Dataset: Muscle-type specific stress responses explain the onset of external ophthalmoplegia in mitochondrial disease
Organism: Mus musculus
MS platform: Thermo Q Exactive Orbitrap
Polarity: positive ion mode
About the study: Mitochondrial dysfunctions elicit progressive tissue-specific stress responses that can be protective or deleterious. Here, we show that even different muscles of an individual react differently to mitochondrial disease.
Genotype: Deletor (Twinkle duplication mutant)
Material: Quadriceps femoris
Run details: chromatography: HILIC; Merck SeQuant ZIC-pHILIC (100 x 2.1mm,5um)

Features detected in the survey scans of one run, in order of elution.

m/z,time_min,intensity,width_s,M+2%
166.053,7.16,2.7e5,14,-
150.009,7.16,2.4e5,13,-
105.037,7.16,2.0e5,6,-
67.029,7.16,1.6e5,24,-
314.146,7.18,7.2e5,20,-
361.146,7.18,6.0e5,16,-
491.254,7.18,4.4e5,15,-
134.031,7.18,4.3e5,14,-
248.162,7.18,4.3e5,5,-
106.049,7.18,3.2e5,9,-
153.058,7.18,3.2e5,14,-
201.087,7.18,2.7e5,19,-
327.141,7.18,2.7e5,14,-
214.127,7.18,2.2e5,41,-
151.097,7.18,2.1e5,55,-
114.091,7.18,1.6e5,23,-
84.044,7.18,1.4e5,9,-
326.160,7.20,4.3e5,10,-
382.147,7.20,3.8e5,24,-
84.081,7.20,3.4e5,10,-
165.076,7.20,2.5e5,16,-
495.195,7.20,1.2e5,12,-
100.112,7.20,9.3e4,23,-
195.088,7.22,3.1e5,51,-
270.145,7.22,2.5e5,16,-
256.166,7.22,1.7e5,51,-
137.216,7.22,1.4e5,7,-
372.152,7.24,1.4e6,26,-
70.065,7.24,2.5e5,10,-
157.097,7.24,2.0e5,17,-
196.081,7.24,1.8e5,42,-
575.125,7.24,1.8e5,6,-
128.071,7.24,1.4e5,55,-
210.170,7.24,1.4e5,39,-
130.050,7.24,1.2e5,20,-
559.151,7.26,1.1e6,10,-
146.081,7.26,6.7e5,22,-
332.097,7.26,2.4e5,35,-
119.016,7.26,2.3e5,9,-
136.043,7.26,2.1e5,10,-
272.124,7.26,1.9e5,10,-
247.093,7.26,1.7e5,10,-
137.081,7.26,1.1e5,9,-
304.175,7.26,9.1e4,10,-
59.061,7.28,9.5e5,41,-
310.176,7.28,3.4e5,30,-
262.165,7.28,8.3e4,25,-
165.095,7.30,2.0e6,21,-
213.124,7.30,1.9e6,41,-
239.139,7.30,1.9e6,90,-
176.128,7.30,8.7e5,16,-
186.074,7.30,4.8e5,9,-
187.037,7.30,4.3e5,10,-
212.104,7.30,3.9e5,15,-
246.131,7.30,3.2e5,16,-
229.139,7.30,2.2e5,9,-
183.102,7.30,2.1e5,15,-
169.123,7.30,1.0e5,26,-
202.180,7.32,1.2e6,35,-
307.044,7.32,8.1e5,19,-
174.149,7.32,3.1e5,21,-
160.043,7.32,1.9e5,13,-
209.154,7.32,1.6e5,53,-
198.185,7.32,1.5e5,28,-
229.248,7.32,1.3e5,43,-
229.173,7.32,1.1e5,6,-
184.170,7.32,8.4e4,12,-
203.223,7.34,2.4e5,16,-
227.070,7.34,1.8e5,20,-
173.042,7.34,1.5e5,12,-
231.171,7.34,1.4e5,19,-
502.158,7.34,1.4e5,11,-
169.086,7.34,1.1e5,8,-
172.170,7.34,1.0e5,7,-
173.081,7.34,9.7e4,11,-
205.082,7.34,9.4e4,12,-
369.188,7.35,1.1e5,13,-
178.054,7.37,9.5e4,10,-
284.197,7.37,9.4e4,43,-
207.103,7.37,8.7e4,6,-
473.178,7.39,1.5e6,14,-
229.146,7.39,5.4e5,47,-
313.176,7.39,1.6e5,20,-
235.081,7.39,1.0e5,8,-
133.072,7.41,1.3e5,13,-
249.061,7.41,1.2e5,10,-
75.055,7.41,9.2e4,8,-
227.079,7.43,2.4e5,12,-
167.107,7.43,1.5e5,17,-
199.064,7.43,1.2e5,15,-
185.117,7.43,9.0e4,27,-
144.081,7.45,1.2e6,7,-
203.139,7.45,4.8e5,12,-
206.095,7.45,2.6e5,13,-
229.170,7.45,2.0e5,37,-
357.250,7.45,1.9e5,16,-
141.091,7.45,8.0e4,23,-
216.123,7.45,7.9e4,20,-
287.135,7.47,1.9e6,14,-
170.060,7.47,1.2e6,14,-
159.092,7.47,1.2e6,13,-
132.081,7.47,6.7e5,14,-
416.185,7.47,6.6e5,15,-
172.116,7.47,4.5e5,81,-
118.065,7.47,3.6e5,16,-
298.097,7.47,2.3e5,37,-
212.105,7.47,2.2e5,26,-
130.065,7.47,2.2e5,13,-
142.065,7.47,2.2e5,13,-
204.030,7.47,1.7e5,8,-
182.093,7.47,1.7e5,13,-
189.068,7.47,1.5e5,18,-
196.170,7.47,1.5e5,26,-
203.184,7.47,1.2e5,32,-
186.113,7.47,1.2e5,14,-
141.147,7.47,1.1e5,26,-
126.055,7.47,1.1e5,18,-
211.133,7.47,1.1e5,18,-
93.057,7.47,1.1e5,13,-
243.053,7.47,1.1e5,12,-
423.183,7.47,1.0e5,23,-
59.073,7.47,8.5e4,6,-
146.060,7.49,1.7e6,15,-
409.187,7.49,7.5e5,10,-
183.052,7.49,2.8e5,10,-
160.076,7.49,2.5e5,12,-
244.129,7.49,1.9e5,15,-
156.077,7.49,1.6e5,19,-
310.140,7.49,1.5e5,12,-
443.229,7.49,1.4e5,14,-
386.138,7.49,1.1e5,8,-
257.150,7.49,9.9e4,54,-
229.096,7.49,9.9e4,10,-
175.108,7.49,9.8e4,15,-
306.130,7.49,9.7e4,12,-
200.059,7.49,9.0e4,21,-
171.138,7.49,8.9e4,56,-
133.076,7.49,8.5e4,15,-
298.151,7.51,9.1e5,16,-
147.077,7.51,4.7e5,10,-
70.065,7.51,2.4e5,9,-
205.084,7.51,1.5e5,8,-
279.159,7.51,1.5e5,28,-
124.087,7.51,1.3e5,62,-
212.081,7.51,1.3e5,8,-
290.135,7.51,1.1e5,15,-
117.057,7.51,1.1e5,15,-
252.189,7.51,8.6e4,20,-
141.114,7.51,8.4e4,47,-
275.160,7.51,8.1e4,8,-
239.114,7.51,7.9e4,27,-
61.040,7.53,2.0e6,14,-
144.081,7.53,1.4e6,9,-
288.139,7.53,2.6e5,13,-
124.059,7.53,2.0e5,57,-
89.071,7.53,1.3e5,28,-
245.161,7.53,1.0e5,13,-
342.202,7.53,9.9e4,36,-
102.066,7.53,9.6e4,16,-
99.092,7.53,9.5e4,42,-
133.084,7.53,8.1e4,10,-
405.142,7.55,1.4e6,11,-
140.144,7.55,7.6e5,30,-
143.073,7.55,3.1e5,12,-
331.161,7.55,1.8e5,13,-
382.093,7.55,1.8e5,9,-
301.151,7.55,1.4e5,15,-
71.049,7.55,1.2e5,9,-
276.119,7.55,1.0e5,12,-
382.201,7.55,8.1e4,12,-
190.108,7.57,2.2e6,88,-
223.034,7.57,1.5e6,13,-
286.115,7.57,9.5e5,22,-
162.076,7.57,7.3e5,8,-
261.145,7.57,4.6e5,12,-
218.079,7.57,3.4e5,11,-
212.085,7.57,3.1e5,73,-
214.099,7.57,2.8e5,88,-
240.143,7.57,2.8e5,36,-
423.079,7.57,2.7e5,11,-
401.098,7.57,2.5e5,11,-
188.062,7.57,2.3e5,12,-
174.113,7.57,2.0e5,22,-
205.106,7.57,2.0e5,12,-
146.981,7.57,1.9e5,94,-
144.066,7.57,1.5e5,12,-
245.016,7.57,1.4e5,16,-
163.112,7.57,1.4e5,6,-
246.110,7.57,1.4e5,7,-
138.013,7.57,1.3e5,7,-
222.149,7.57,1.3e5,21,-
200.128,7.57,1.1e5,20,-
202.108,7.57,1.0e5,20,-
138.022,7.57,1.0e5,21,-
157.170,7.57,8.8e4,32,-
205.176,7.57,8.0e4,14,-
257.125,7.59,1.0e6,21,-
304.116,7.59,4.1e5,8,-
428.203,7.59,3.8e5,12,-
119.070,7.59,2.9e5,8,-
